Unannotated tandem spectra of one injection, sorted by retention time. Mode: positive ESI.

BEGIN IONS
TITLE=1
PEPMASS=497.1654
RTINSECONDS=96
479.333 338
478.331 170
314.277 41
313.273 51
185.076 222
184.074 999
166.062 34
125.000 112
105.112 52
104.109 203
86.099 53
END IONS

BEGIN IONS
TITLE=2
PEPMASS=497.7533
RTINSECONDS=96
495.775 47
479.334 407
314.278 63
185.077 300
184.074 999
125.001 102
105.112 68
104.109 232
86.099 58
END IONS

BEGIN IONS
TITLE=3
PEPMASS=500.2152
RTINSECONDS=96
479.335 92
188.084 116
187.084 96
186.079 453
185.076 580
184.072 999
166.063 109
125.002 205
104.107 86
END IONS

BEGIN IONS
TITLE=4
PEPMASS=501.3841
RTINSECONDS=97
442.280 999
313.271 420
184.071 107
END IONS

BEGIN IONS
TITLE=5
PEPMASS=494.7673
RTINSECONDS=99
478.342 827
419.257 194
184.077 999
END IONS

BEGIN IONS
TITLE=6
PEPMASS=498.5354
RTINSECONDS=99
496.776 67
480.335 571
421.262 31
315.281 53
186.078 352
185.077 463
184.074 999
125.000 75
106.114 32
105.112 101
104.109 273
86.099 63
END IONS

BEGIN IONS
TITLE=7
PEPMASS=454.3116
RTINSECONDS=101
436.283 321
393.242 80
313.275 999
282.280 99
END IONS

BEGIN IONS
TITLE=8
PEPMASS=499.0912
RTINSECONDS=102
481.332 329
480.352 395
480.330 577
457.155 691
366.032 128
186.077 568
185.077 354
184.076 999
127.004 75
126.008 45
125.015 45
105.111 215
104.109 292
87.102 65
86.098 62
71.081 56
END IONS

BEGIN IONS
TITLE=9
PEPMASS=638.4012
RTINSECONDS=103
638.403 999
582.196 25
578.325 25
578.286 37
541.331 193
534.287 80
518.339 13
504.356 31
504.340 12
496.344 10
478.261 45
459.251 13
376.033 14
184.073 281
125.000 13
104.113 13
86.096 9
END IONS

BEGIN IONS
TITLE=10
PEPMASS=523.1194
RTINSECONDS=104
505.352 214
504.344 306
340.297 34
258.111 33
185.075 113
184.074 999
166.063 30
125.001 74
104.109 180
86.098 33
END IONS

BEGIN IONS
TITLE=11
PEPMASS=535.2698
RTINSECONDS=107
535.271 999
504.339 12
476.234 41
475.204 24
445.266 17
339.299 35
229.005 12
184.074 396
166.064 44
163.018 19
125.002 80
104.110 19
59.065 307
END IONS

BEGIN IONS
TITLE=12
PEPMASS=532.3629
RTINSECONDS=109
473.265 999
327.291 378
195.035 34
146.982 251
104.110 79
END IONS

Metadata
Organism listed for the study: Homo sapiens/Rattus norvegicus
This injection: method: QTOF positive mode
Dataset: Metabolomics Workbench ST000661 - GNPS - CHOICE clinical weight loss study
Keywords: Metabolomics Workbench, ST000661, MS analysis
